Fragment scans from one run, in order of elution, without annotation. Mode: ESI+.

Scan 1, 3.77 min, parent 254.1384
{"mz": [105.0338, 115.0756, 163.0752],
 "int": [22, 100, 32]}

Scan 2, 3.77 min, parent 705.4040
{"mz": [253.0546, 257.0653, 261.0603, 261.1068, 275.0753, 279.0701, 293.0855, 339.1436, 357.1544, 375.1650, 375.2102, 389.1439, 393.1525, 411.1641, 415.1748, 429.1751, 433.1843, 451.1951, 469.2069, 515.2628, 533.2731, 551.2834],
 "int": [19, 8, 7, 8, 24, 31, 28, 27, 47, 100, 8, 7, 21, 20, 7, 20, 25, 19, 6, 17, 9, 6]}

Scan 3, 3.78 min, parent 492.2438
{"mz": [105.0702, 117.0700, 121.0650, 129.0699, 131.0855, 133.1011, 142.0768, 147.0802, 147.1166, 157.1009, 163.1112, 167.1069, 175.1115, 193.1222, 213.1118, 227.1271, 231.1223, 235.1326, 245.1377, 330.2635, 439.2314, 457.2428],
 "int": [11, 90, 8, 10, 29, 32, 4, 6, 5, 35, 4, 5, 100, 7, 26, 15, 15, 49, 14, 20, 6, 8]}

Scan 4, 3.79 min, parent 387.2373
{"mz": [107.0858, 109.1015, 111.0805, 125.0961, 135.0804, 143.1065, 153.0909, 171.1015, 189.1119, 199.1324, 227.1272, 245.0697, 245.1380, 369.1892, 369.2292, 387.2392],
 "int": [26, 3, 3, 100, 7, 9, 9, 19, 41, 3, 8, 2, 4, 3, 2, 7]}

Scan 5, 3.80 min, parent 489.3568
{"mz": [105.0703, 107.0857, 109.1016, 119.0856, 121.1014, 125.0962, 131.0855, 133.1013, 135.1165, 145.1012, 147.1167, 149.0956, 151.1117, 163.1116, 189.1104, 227.1264, 333.1663, 435.3250, 453.3362, 471.2360, 471.3458, 489.3538],
 "int": [27, 45, 37, 43, 29, 86, 44, 39, 29, 55, 30, 28, 79, 33, 46, 43, 35, 29, 65, 30, 100, 58]}

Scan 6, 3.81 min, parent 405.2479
{"mz": [107.0859, 109.1017, 125.0962, 135.0804, 143.1066, 153.0909, 171.1014, 189.1120, 199.1326, 217.1432, 227.1275, 245.1380, 277.1796, 295.1894, 369.2270, 387.2375],
 "int": [20, 2, 100, 7, 15, 11, 35, 85, 7, 38, 44, 41, 3, 3, 16, 31]}

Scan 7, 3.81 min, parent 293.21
{"mz": [105.0702, 107.0858, 109.1015, 119.0856, 121.1013, 123.0417, 123.0805, 125.0961, 131.0856, 133.1012, 137.0960, 145.1010, 147.1167, 149.0961, 151.1116, 159.1168, 163.1115, 165.1272, 177.1272, 257.1900, 275.1999, 293.2108],
 "int": [25, 37, 27, 35, 29, 21, 31, 27, 22, 29, 30, 32, 34, 34, 55, 23, 36, 19, 19, 21, 87, 100]}

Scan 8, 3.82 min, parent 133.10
{"mz": [105.0702, 131.0855, 133.1012],
 "int": [77, 5, 100]}

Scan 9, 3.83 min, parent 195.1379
{"mz": [105.0338, 105.0702, 107.0494, 107.0859, 109.0651, 109.1014, 111.0806, 117.0701, 119.0853, 121.0650, 121.1014, 123.1168, 131.0857, 133.1012, 135.0805, 135.1168, 139.0750, 149.1324, 151.1118, 159.1167, 177.1274, 195.1377],
 "int": [14, 20, 4, 64, 4, 10, 13, 29, 3, 11, 29, 5, 39, 98, 12, 95, 3, 71, 15, 66, 51, 100]}

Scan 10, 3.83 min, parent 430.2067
{"mz": [105.0337, 113.0599, 115.0392, 149.0596, 159.0650, 193.0857, 203.0914, 247.1172],
 "int": [9, 5, 14, 100, 5, 13, 2, 4]}

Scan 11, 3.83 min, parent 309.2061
{"mz": [105.0701, 107.0857, 109.1015, 119.0857, 121.1012, 123.0805, 125.0961, 133.1011, 135.0805, 137.0961, 145.1010, 147.1167, 149.0596, 149.0958, 163.1117, 165.0909, 179.1064, 193.1222, 245.1896, 273.1843, 291.1949, 309.2039],
 "int": [22, 39, 26, 24, 29, 84, 59, 28, 23, 25, 21, 24, 30, 21, 29, 31, 34, 28, 22, 55, 100, 38]}

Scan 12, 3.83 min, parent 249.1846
{"mz": [105.0702, 107.0858, 109.1015, 119.0857, 121.1013, 123.0805, 131.0855, 133.1011, 135.0805, 135.1168, 137.0960, 145.1014, 147.1167, 149.0960, 151.1116, 153.0912, 161.0958, 163.1113, 203.1781, 213.1635, 231.1740, 249.1845],
 "int": [13, 48, 15, 21, 100, 8, 16, 28, 13, 41, 24, 9, 18, 17, 12, 15, 24, 10, 10, 17, 22, 100]}

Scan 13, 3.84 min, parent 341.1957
{"mz": [107.0859, 109.0652, 109.1013, 119.0856, 121.1012, 123.0808, 125.0596, 125.0961, 135.0805, 135.1168, 137.0957, 149.0962, 153.0910, 153.1269, 163.1114, 167.1064, 217.1433, 259.1689, 277.1794, 287.1639, 305.1742, 305.2101],
 "int": [91, 36, 57, 32, 43, 40, 48, 75, 40, 57, 38, 45, 100, 34, 35, 53, 35, 50, 59, 62, 57, 40]}

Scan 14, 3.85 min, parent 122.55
{"mz": [100.0245, 105.0338, 105.0702, 110.0456, 116.9663, 117.9663],
 "int": [10, 13, 12, 6, 100, 29]}

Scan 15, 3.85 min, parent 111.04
{"mz": [111.0442, 111.0806],
 "int": [49, 100]}

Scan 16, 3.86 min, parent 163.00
{"mz": [105.0338, 116.9664, 139.9821],
 "int": [35, 16, 100]}

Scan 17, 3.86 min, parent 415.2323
{"mz": [107.0858, 109.1015, 111.0806, 117.0701, 125.0962, 135.0804, 143.1064, 153.0908, 171.1014, 175.1115, 189.1120, 209.1172, 227.1275, 245.1378, 397.2222, 415.2371],
 "int": [18, 2, 4, 2, 100, 9, 5, 8, 17, 2, 52, 2, 25, 2, 4, 7]}

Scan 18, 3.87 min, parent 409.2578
{"mz": [107.0859, 109.0650, 109.1017, 111.0807, 119.0858, 121.1013, 123.0809, 125.0962, 127.1119, 133.1010, 135.0807, 137.0964, 153.0912, 155.1068, 163.1111, 165.0909, 183.1015, 205.1223, 223.1320, 373.2382, 391.2059, 409.2567],
 "int": [16, 15, 12, 10, 11, 10, 12, 16, 15, 10, 12, 12, 11, 12, 11, 15, 10, 27, 12, 12, 10, 100]}

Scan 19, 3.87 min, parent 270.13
{"mz": [119.0858, 176.1432, 184.0523, 194.0731, 212.0835, 252.1146],
 "int": [3, 46, 11, 6, 54, 100]}

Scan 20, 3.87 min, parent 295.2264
{"mz": [105.0701, 107.0858, 109.1014, 111.0807, 119.0856, 121.1013, 123.0804, 125.0597, 125.0961, 133.1011, 135.1167, 137.0963, 147.1168, 151.1116, 161.1320, 163.1113, 165.1272, 175.1114, 191.1064, 209.1171, 277.1795, 277.2156],
 "int": [32, 39, 45, 30, 36, 42, 32, 28, 48, 46, 41, 25, 34, 41, 25, 33, 24, 37, 27, 100, 32, 70]}

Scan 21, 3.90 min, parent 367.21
{"mz": [107.0858, 119.0859, 121.1012, 123.0807, 125.0961, 133.1012, 137.0959, 147.1167, 149.0959, 151.1118, 161.0962, 163.1119, 165.0906, 167.1065, 177.1270, 179.1062, 205.1220, 223.1320, 275.2002, 331.1898, 349.1996, 367.2090],
 "int": [13, 8, 8, 7, 9, 10, 7, 7, 13, 9, 7, 9, 7, 8, 7, 8, 18, 8, 32, 10, 16, 100]}

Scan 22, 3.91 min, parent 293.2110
{"mz": [105.0702, 107.0858, 109.1014, 119.0856, 121.1012, 123.0804, 125.0960, 131.0854, 133.1012, 135.1167, 137.0962, 145.1011, 147.1168, 149.0960, 151.1115, 159.1167, 163.1115, 165.1272, 177.1274, 257.1895, 275.2003, 293.2107],
 "int": [37, 55, 50, 52, 43, 43, 34, 36, 43, 31, 45, 42, 42, 57, 64, 33, 41, 31, 35, 35, 100, 97]}

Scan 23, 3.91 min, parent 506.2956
{"mz": [107.0496, 107.0860, 121.1013, 125.0962, 135.1170, 139.1118, 149.0964, 153.0914, 163.1115, 171.1014, 173.0967, 181.1224, 185.1176, 189.1118, 191.1067, 209.1181, 227.1275, 245.1380, 265.1432, 283.1530, 301.1639, 471.2591],
 "int": [4, 6, 12, 20, 6, 8, 4, 4, 17, 11, 4, 8, 5, 29, 6, 5, 100, 100, 12, 8, 16, 21]}

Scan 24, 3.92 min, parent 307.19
{"mz": [105.0702, 107.0857, 109.0651, 119.0858, 121.0649, 121.1011, 123.0806, 133.1012, 135.0806, 149.0598, 149.0961, 161.0960, 163.1117, 179.1063, 191.1065, 193.1222, 203.1061, 221.1171, 261.1841, 271.1692, 289.1789, 307.1880],
 "int": [15, 15, 16, 15, 12, 12, 22, 12, 15, 12, 18, 12, 16, 14, 14, 26, 18, 19, 14, 20, 54, 100]}

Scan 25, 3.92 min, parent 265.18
{"mz": [107.0494, 107.0858, 109.1013, 117.0700, 119.0859, 121.1012, 123.0807, 131.0857, 133.0648, 135.1171, 137.0959, 139.0752, 145.1015, 147.0804, 149.0960, 153.0908, 161.0957, 163.1114, 187.1121, 219.1746, 247.1693, 265.1815],
 "int": [54, 29, 39, 35, 22, 26, 27, 30, 58, 27, 34, 100, 27, 38, 25, 65, 22, 25, 22, 22, 40, 63]}

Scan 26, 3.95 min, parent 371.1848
{"mz": [107.0858, 109.1014, 121.1014, 123.1168, 125.0962, 133.1011, 135.1167, 183.1016, 185.0598, 187.0751, 203.0701, 227.1062, 231.0650, 243.0650, 245.0815, 257.0804, 269.1168, 271.0964, 285.0092, 297.1118, 335.1628, 353.1742],
 "int": [8, 29, 6, 7, 5, 3, 7, 4, 6, 4, 100, 5, 13, 3, 4, 5, 5, 10, 7, 7, 5, 44]}

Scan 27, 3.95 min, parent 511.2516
{"mz": [107.0854, 109.0646, 123.0801, 125.0963, 135.0802, 153.0902, 161.0954, 163.1108, 165.0899, 183.1006, 189.1116, 211.0935, 227.1265, 245.1373, 267.1199, 323.1461, 449.2488, 511.2488],
 "int": [1, 1, 1, 2, 1, 1, 1, 1, 1, 1, 1, 2, 1, 2, 33, 14, 1, 100]}

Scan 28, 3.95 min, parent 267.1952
{"mz": [105.0702, 107.0494, 107.0859, 109.1016, 119.0857, 121.1014, 123.0808, 125.0965, 133.1012, 135.1168, 137.0959, 147.1169, 149.0960, 151.1118, 163.1117, 181.1217, 209.1167, 213.1639, 231.1384, 231.1736, 249.1481, 249.1845],
 "int": [34, 30, 44, 29, 46, 71, 30, 25, 46, 39, 49, 28, 27, 52, 30, 36, 36, 31, 28, 39, 34, 100]}

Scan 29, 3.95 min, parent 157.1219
{"mz": [101.0602, 111.0805, 111.1170, 121.1012, 129.0697, 139.0751, 139.1116, 142.0779, 157.1221],
 "int": [5, 9, 16, 52, 3, 4, 100, 3, 46]}

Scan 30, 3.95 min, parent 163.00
{"mz": [105.0338, 116.9664, 139.9821],
 "int": [33, 22, 100]}

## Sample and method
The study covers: Homo sapiens, Felis catus
MS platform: qExactive
Preparation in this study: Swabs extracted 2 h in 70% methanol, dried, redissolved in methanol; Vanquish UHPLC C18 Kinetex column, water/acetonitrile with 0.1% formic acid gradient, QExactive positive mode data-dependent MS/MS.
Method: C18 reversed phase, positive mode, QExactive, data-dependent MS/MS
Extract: 70% methanol swab extract
Study: Fermentation Festival Samples GNPS
MassIVE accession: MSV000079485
